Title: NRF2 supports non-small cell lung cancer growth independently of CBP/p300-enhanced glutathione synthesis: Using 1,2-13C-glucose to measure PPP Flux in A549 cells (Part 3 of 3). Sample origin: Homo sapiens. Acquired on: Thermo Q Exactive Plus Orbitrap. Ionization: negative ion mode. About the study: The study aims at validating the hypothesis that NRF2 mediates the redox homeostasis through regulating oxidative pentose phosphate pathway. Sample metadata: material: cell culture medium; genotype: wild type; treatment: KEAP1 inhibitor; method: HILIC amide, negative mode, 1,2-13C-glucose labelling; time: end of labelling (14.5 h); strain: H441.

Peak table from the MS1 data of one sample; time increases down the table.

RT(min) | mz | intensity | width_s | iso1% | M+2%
1.80 | 121.051 | 5.1e5 | 2 | - | -
1.80 | 116.024 | 4.7e5 | 2 | - | -
1.80 | 96.055 | 4.1e5 | 2 | - | -
1.80 | 172.062 | 3.9e5 | 2 | - | -
1.80 | 144.056 | 3.8e5 | 2 | - | -
1.80 | 198.078 | 3.6e5 | 2 | - | -
1.80 | 134.071 | 3.4e5 | 2 | - | -
1.80 | 150.066 | 3.4e5 | 3 | - | -
1.80 | 213.089 | 3.4e5 | 1 | - | -
1.80 | 146.071 | 3.3e5 | 2 | - | -
1.80 | 173.082 | 3.1e5 | 3 | 10 | -
1.80 | 162.066 | 2.7e5 | 2 | - | -
1.80 | 225.089 | 2.6e5 | 2 | - | -
1.80 | 108.055 | 2.5e5 | 2 | - | -
1.80 | 161.082 | 2.4e5 | 2 | - | -
1.80 | 175.062 | 2.4e5 | 3 | - | -
1.80 | 185.082 | 2.3e5 | 2 | - | -
1.80 | 149.046 | 2.1e5 | 3 | - | -
1.80 | 184.062 | 2.1e5 | 2 | - | -
1.80 | 200.093 | 2.1e5 | 2 | - | -
1.80 | 183.067 | 2.1e5 | 2 | - | -
1.80 | 212.094 | 2.0e5 | 1 | - | -
1.80 | 106.075 | 2.0e5 | 2 | - | -
1.80 | 196.062 | 1.9e5 | 1 | - | -
1.80 | 189.077 | 1.9e5 | 3 | - | -
1.80 | 142.040 | 1.9e5 | 2 | - | -
1.80 | 156.056 | 1.8e5 | 2 | - | -
1.80 | 202.073 | 1.8e5 | 2 | - | -
1.80 | 158.046 | 1.8e5 | 3 | - | -
1.80 | 121.040 | 1.7e5 | 2 | - | -
1.80 | 210.078 | 1.6e5 | 3 | - | -
1.80 | 106.004 | 1.6e5 | 2 | - | -
1.80 | 188.093 | 1.5e5 | 2 | - | -
1.80 | 158.071 | 1.5e5 | 1 | - | -
1.80 | 237.089 | 1.5e5 | 1 | - | -
1.80 | 106.044 | 1.5e5 | 2 | - | -
1.80 | 190.073 | 1.4e5 | 5 | - | -
1.80 | 187.062 | 1.4e5 | 3 | - | -
1.80 | 160.051 | 1.4e5 | 1 | - | -
1.80 | 160.062 | 1.4e5 | 2 | - | -
1.80 | 211.073 | 1.4e5 | 2 | - | -
1.80 | 216.088 | 1.4e5 | 2 | - | -
1.80 | 174.078 | 1.4e5 | 3 | - | -
1.80 | 169.051 | 1.3e5 | 2 | - | -
1.80 | 155.035 | 1.3e5 | 2 | - | -
1.80 | 143.035 | 1.3e5 | 1 | - | -
1.80 | 239.105 | 1.2e5 | 2 | - | -
1.80 | 115.029 | 1.2e5 | 2 | - | -
1.80 | 173.046 | 1.1e5 | 1 | - | -
1.80 | 227.105 | 9.7e4 | 3 | - | -
1.80 | 229.084 | 9.5e4 | 2 | - | -
1.81 | 92.024 | 7.5e5 | 3 | - | -
1.81 | 110.035 | 4.1e5 | 5 | - | -
1.81 | 68.013 | 4.0e5 | 1 | - | -
1.81 | 97.039 | 3.9e5 | 2 | - | -
1.81 | 136.050 | 3.8e5 | 2 | - | -
1.81 | 104.024 | 2.5e5 | 1 | - | -
1.81 | 177.077 | 2.2e5 | 2 | - | -
1.81 | 106.042 | 2.1e5 | 2 | - | -
1.81 | 117.020 | 2.0e5 | 2 | - | -
1.81 | 135.066 | 1.5e5 | 2 | - | -
1.81 | 66.008 | 3.0e5 | 1 | - | -
1.82 | 132.056 | 7.5e5 | 1 | - | -
1.82 | 248.846 | 2.7e5 | 3 | - | -
1.82 | 89.023 | 2.2e5 | 13 | - | -
1.83 | 292.946 | 1.0e5 | 10 | - | -
1.85 | 117.927 | 5.8e5 | 7 | - | -
1.85 | 383.881 | 3.0e5 | 39 | - | -
1.86 | 242.043 | 1.1e5 | 10 | - | -
1.87 | 132.056 | 1.3e6 | 1 | - | -
1.87 | 130.040 | 1.2e6 | 1 | 6 | -
1.87 | 131.035 | 9.3e5 | 1 | - | -
1.87 | 120.055 | 8.9e5 | 1 | - | -
1.87 | 157.051 | 8.1e5 | 1 | - | -
1.87 | 171.067 | 8.0e5 | 1 | - | -
1.87 | 186.078 | 6.8e5 | 1 | 9 | -
1.87 | 159.067 | 6.7e5 | 1 | - | -
1.87 | 147.066 | 5.8e5 | 1 | - | -
1.87 | 150.066 | 4.7e5 | 1 | - | -
1.87 | 198.078 | 4.2e5 | 1 | - | -
1.87 | 144.056 | 4.2e5 | 1 | - | -
1.87 | 96.055 | 3.7e5 | 1 | - | -
1.87 | 172.062 | 3.1e5 | 1 | - | -
1.87 | 213.089 | 3.0e5 | 1 | - | -
1.87 | 173.082 | 2.9e5 | 1 | - | -
1.87 | 161.082 | 2.7e5 | 1 | - | -
1.87 | 108.055 | 2.4e5 | 1 | - | -
1.87 | 184.062 | 2.2e5 | 1 | - | -
1.87 | 177.077 | 2.2e5 | 2 | - | -
1.87 | 225.089 | 2.2e5 | 1 | - | -
1.87 | 185.082 | 2.0e5 | 1 | - | -
1.87 | 200.093 | 2.0e5 | 1 | - | -
1.87 | 210.078 | 1.9e5 | 1 | - | -
1.87 | 212.094 | 1.9e5 | 1 | - | -
1.87 | 158.046 | 1.6e5 | 1 | - | -
1.87 | 183.067 | 1.6e5 | 4 | - | -
1.87 | 156.056 | 1.5e5 | 1 | - | -
1.87 | 252.100 | 1.4e5 | 2 | - | -
1.87 | 169.051 | 1.4e5 | 2 | - | -
1.87 | 216.088 | 1.3e5 | 3 | - | -
